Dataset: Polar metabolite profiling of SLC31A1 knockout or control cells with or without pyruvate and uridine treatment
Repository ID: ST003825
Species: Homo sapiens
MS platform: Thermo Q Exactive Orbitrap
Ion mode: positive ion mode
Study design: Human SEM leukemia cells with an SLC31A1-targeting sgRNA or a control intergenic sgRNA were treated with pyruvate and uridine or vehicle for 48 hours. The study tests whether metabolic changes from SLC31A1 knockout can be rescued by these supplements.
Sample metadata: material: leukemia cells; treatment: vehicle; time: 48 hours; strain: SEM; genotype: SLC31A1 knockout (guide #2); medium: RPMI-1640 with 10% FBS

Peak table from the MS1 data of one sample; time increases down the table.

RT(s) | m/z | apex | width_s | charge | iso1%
676 | 294.226 | 3.3e4 | 14 | - | -
676 | 374.106 | 3.2e4 | 20 | - | -
676 | 360.052 | 3.2e4 | 8 | - | -
676 | 323.060 | 3.1e4 | 17 | - | -
676 | 466.117 | 2.9e4 | 40 | - | -
677 | 445.109 | 7.1e4 | 25 | - | -
677 | 823.591 | 5.4e4 | 52 | - | -
677 | 199.108 | 4.4e4 | 75 | - | -
677 | 496.110 | 3.8e4 | 34 | - | -
677 | 485.090 | 3.8e4 | 80 | - | -
677 | 469.129 | 3.0e4 | 12 | - | -
677 | 442.097 | 2.7e4 | 14 | - | -
679 | 617.817 | 1.2e5 | 26 | - | -
679 | 746.095 | 9.0e4 | 12 | - | -
679 | 383.092 | 6.7e4 | 31 | - | -
679 | 303.032 | 6.2e4 | 11 | - | -
679 | 329.047 | 5.8e4 | 53 | - | -
679 | 444.077 | 5.7e4 | 15 | - | -
679 | 175.144 | 5.1e4 | 15 | - | -
679 | 478.086 | 3.8e4 | 40 | - | -
679 | 432.054 | 3.6e4 | 14 | - | -
679 | 648.131 | 3.5e4 | 11 | - | -
679 | 231.050 | 3.3e4 | 9 | - | -
679 | 236.124 | 3.1e4 | 9 | - | -
679 | 489.127 | 2.9e4 | 28 | - | -
680 | 507.097 | 1.8e5 | 20 | 1 | 22
680 | 618.068 | 1.5e5 | 31 | - | -
680 | 706.220 | 1.2e5 | 34 | - | -
680 | 521.113 | 7.7e4 | 60 | - | -
680 | 291.032 | 7.6e4 | 15 | - | -
680 | 458.113 | 7.2e4 | 118 | - | -
680 | 348.073 | 7.1e4 | 6 | - | -
680 | 422.091 | 5.6e4 | 81 | - | -
680 | 374.091 | 5.1e4 | 54 | - | -
680 | 602.155 | 4.3e4 | 77 | - | -
680 | 216.050 | 4.1e4 | 34 | - | -
680 | 572.143 | 4.1e4 | 86 | - | -
680 | 310.112 | 3.7e4 | 28 | - | -
680 | 352.123 | 3.7e4 | 12 | - | -
680 | 425.092 | 3.5e4 | 44 | - | -
